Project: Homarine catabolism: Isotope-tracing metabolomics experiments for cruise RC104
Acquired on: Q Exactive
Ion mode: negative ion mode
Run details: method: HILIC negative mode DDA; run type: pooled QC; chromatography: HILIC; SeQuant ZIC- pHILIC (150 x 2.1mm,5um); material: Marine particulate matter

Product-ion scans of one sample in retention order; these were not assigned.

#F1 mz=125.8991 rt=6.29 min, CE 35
(125.899;100), (105.060;2), (65.936;2), (54.996;2)

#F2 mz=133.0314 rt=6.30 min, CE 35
(133.031;62), (115.021;9), (93.000;100), (75.876;7), (74.990;30), (65.013;10), (64.938;8), (58.004;7)

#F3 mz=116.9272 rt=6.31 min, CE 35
(116.927;100), (99.925;20), (90.008;1), (73.028;2), (71.049;1)

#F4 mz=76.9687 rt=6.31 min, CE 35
(76.969;100), (59.984;2), (59.966;3)

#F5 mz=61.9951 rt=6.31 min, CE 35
(61.995;27), (61.987;100)

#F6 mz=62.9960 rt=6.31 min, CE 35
(62.996;100)

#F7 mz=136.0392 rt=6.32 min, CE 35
(136.039;100), (118.040;41), (92.049;70), (67.007;49), (65.997;49), (63.961;33)

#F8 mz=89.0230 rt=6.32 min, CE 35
(89.023;100), (87.007;2), (71.013;3)

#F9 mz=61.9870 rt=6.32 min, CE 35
(61.995;29), (61.987;100)

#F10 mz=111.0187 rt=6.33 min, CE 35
(111.019;100), (105.068;1), (75.908;1), (63.995;1)

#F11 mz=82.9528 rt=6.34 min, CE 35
(82.953;100), (66.958;5)

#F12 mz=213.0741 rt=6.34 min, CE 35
(213.078;100), (157.015;2), (156.012;2), (149.115;12), (148.112;2), (147.100;7), (146.096;1), (142.004;4), (141.001;4), (137.046;1), (136.043;3), (93.053;3), (92.049;3), (66.965;1), (65.968;1), (64.969;21), (63.961;9)

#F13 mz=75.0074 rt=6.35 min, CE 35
(75.008;100), (72.593;6), (59.966;17), (59.308;4), (54.974;4), (52.951;4), (52.551;4)

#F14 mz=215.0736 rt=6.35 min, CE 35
(215.074;100), (171.102;1), (159.011;2), (158.007;1), (149.115;11), (147.100;8), (144.008;4), (144.000;5), (142.996;4), (139.042;2), (138.038;3), (96.959;1), (94.029;1), (93.053;4), (92.049;2), (66.965;22), (65.957;10), (64.969;1)

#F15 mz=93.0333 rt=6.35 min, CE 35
(93.033;100), (74.990;1), (73.010;3), (65.997;1), (65.038;1), (65.013;1)

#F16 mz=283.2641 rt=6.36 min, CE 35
(283.264;100)

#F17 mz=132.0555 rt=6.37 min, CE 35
(132.056;70), (93.000;26), (91.029;100), (77.013;43), (67.029;47)

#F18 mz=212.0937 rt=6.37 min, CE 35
(156.011;19), (148.112;61), (146.096;36), (141.001;42), (136.043;21), (134.027;3), (93.033;4), (92.049;29), (64.969;100), (63.961;49)

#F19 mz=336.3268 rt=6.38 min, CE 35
(336.327;100), (228.768;2), (224.168;2), (62.934;2), (62.925;2), (61.049;2), (58.029;6)

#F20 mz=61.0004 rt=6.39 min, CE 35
(60.992;100)

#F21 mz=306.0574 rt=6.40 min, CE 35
(219.835;4), (184.052;4), (166.053;3), (94.979;7), (61.987;100)

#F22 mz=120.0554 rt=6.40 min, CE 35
(120.056;100), (104.075;3), (79.106;3), (79.029;5), (65.997;3), (65.013;3), (61.987;6), (61.928;3)

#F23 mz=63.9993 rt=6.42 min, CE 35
(63.999;100), (59.800;3)

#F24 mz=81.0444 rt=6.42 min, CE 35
(81.045;100), (73.020;1), (65.013;17), (64.018;5)

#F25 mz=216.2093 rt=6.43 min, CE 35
(184.223;8), (181.938;9), (176.032;97), (174.915;8), (172.004;8), (167.898;9), (148.112;18), (146.096;11), (145.086;8), (144.008;100), (127.123;9), (110.060;21), (108.044;10), (94.028;48), (92.049;19), (68.969;26), (67.961;9), (66.965;22), (65.957;10), (60.895;8)

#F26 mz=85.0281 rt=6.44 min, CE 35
(85.028;100), (68.955;77)

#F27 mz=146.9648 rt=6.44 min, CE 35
(61.987;100)

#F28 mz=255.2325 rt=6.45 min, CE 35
(255.233;100)

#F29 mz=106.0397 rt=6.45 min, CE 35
(106.040;100), (87.012;1), (82.993;1), (72.982;1), (65.013;16), (64.018;11), (59.995;4)

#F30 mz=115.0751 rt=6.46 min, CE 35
(115.075;100), (97.930;10), (83.942;3), (79.038;3), (73.039;5), (71.049;9), (71.012;5), (59.013;20), (54.070;3)

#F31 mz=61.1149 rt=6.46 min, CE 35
(60.992;100)

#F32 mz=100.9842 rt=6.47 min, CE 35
(84.950;15), (73.022;12), (68.079;10), (60.992;49), (58.029;23), (56.995;100)

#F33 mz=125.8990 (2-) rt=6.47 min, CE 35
(249.456;2), (220.563;5), (220.551;5), (194.060;2), (171.513;2), (169.950;2), (158.727;2), (151.540;2), (125.899;100), (88.177;2), (79.141;2), (73.394;2), (72.404;2), (72.361;3), (71.727;2), (66.618;2), (54.253;2), (50.739;2)

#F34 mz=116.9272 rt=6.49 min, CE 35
(116.927;100), (99.925;20), (90.008;1), (73.028;1), (71.049;1)

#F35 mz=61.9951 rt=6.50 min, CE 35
(61.995;32), (61.987;100)

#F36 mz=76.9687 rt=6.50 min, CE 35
(76.969;100), (59.984;2), (59.966;4)

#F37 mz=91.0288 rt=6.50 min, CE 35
(91.029;100), (85.992;3), (75.961;8), (74.989;71), (72.992;3), (71.013;4), (64.018;3), (59.966;6), (59.013;28), (55.892;3), (50.002;20)

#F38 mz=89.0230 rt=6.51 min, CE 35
(89.023;100), (87.008;2), (71.013;3)

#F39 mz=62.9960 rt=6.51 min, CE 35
(62.996;100)

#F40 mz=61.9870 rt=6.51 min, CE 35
(61.995;34), (61.987;100), (60.992;1)

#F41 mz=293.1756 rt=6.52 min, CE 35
(293.177;27), (236.105;80), (221.154;100), (220.146;44), (193.158;4), (192.115;7), (96.959;3), (71.013;10)

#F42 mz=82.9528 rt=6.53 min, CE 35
(82.953;100), (66.958;6)

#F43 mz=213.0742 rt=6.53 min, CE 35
(213.078;100), (157.015;3), (156.012;1), (149.115;11), (148.112;1), (147.100;7), (146.096;1), (142.004;4), (141.001;4), (137.046;2), (136.043;3), (93.053;3), (92.049;3), (66.965;1), (65.968;1), (64.969;20), (63.961;9)

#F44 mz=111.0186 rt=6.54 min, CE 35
(111.019;100), (96.080;2), (75.904;2)

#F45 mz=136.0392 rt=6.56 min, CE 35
(136.039;100), (125.835;83), (88.102;88), (63.961;90), (60.074;76), (52.960;70)

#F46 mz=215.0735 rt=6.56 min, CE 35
(215.074;100), (196.899;1), (171.101;1), (171.020;1), (159.018;1), (159.010;2), (158.007;1), (149.115;14), (147.100;9), (144.008;4), (144.000;5), (142.996;4), (139.042;2), (138.038;3), (96.959;1), (93.053;4), (92.049;2), (81.952;1), (66.965;20), (65.957;11), (64.969;1)

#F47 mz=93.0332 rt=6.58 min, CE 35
(93.033;100), (74.990;2), (73.010;3), (72.881;1), (65.997;1), (65.038;2), (65.013;1)

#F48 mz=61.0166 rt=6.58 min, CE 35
(60.992;100)

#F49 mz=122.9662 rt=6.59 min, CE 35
(82.029;35), (81.044;72), (79.956;15), (67.029;18), (60.992;22), (59.984;18), (56.995;100)

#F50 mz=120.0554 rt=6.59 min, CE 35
(120.056;100), (103.001;3), (79.029;4), (65.997;3), (63.887;2), (51.039;3)

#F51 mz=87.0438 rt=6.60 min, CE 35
(87.044;100), (83.901;3), (62.965;3)

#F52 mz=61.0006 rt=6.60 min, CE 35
(60.992;100)

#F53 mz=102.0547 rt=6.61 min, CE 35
(102.055;100), (73.028;71), (61.987;25), (58.013;3)

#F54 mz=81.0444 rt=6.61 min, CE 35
(81.045;100), (65.013;19), (64.018;5)

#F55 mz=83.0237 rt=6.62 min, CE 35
(83.024;100), (66.958;32)

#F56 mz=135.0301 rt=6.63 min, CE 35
(135.030;100), (94.980;8), (94.100;5), (92.024;72), (76.019;5), (66.008;5), (60.904;5)

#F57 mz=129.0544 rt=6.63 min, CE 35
(129.054;100), (119.883;75), (113.916;83), (85.065;86), (84.022;68), (80.978;79)

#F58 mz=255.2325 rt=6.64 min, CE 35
(255.233;100)

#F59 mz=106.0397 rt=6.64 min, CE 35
(106.040;100), (87.003;1), (79.029;1), (75.874;1), (65.013;15), (64.018;9), (59.995;7)

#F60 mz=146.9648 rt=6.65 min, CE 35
(61.987;100)
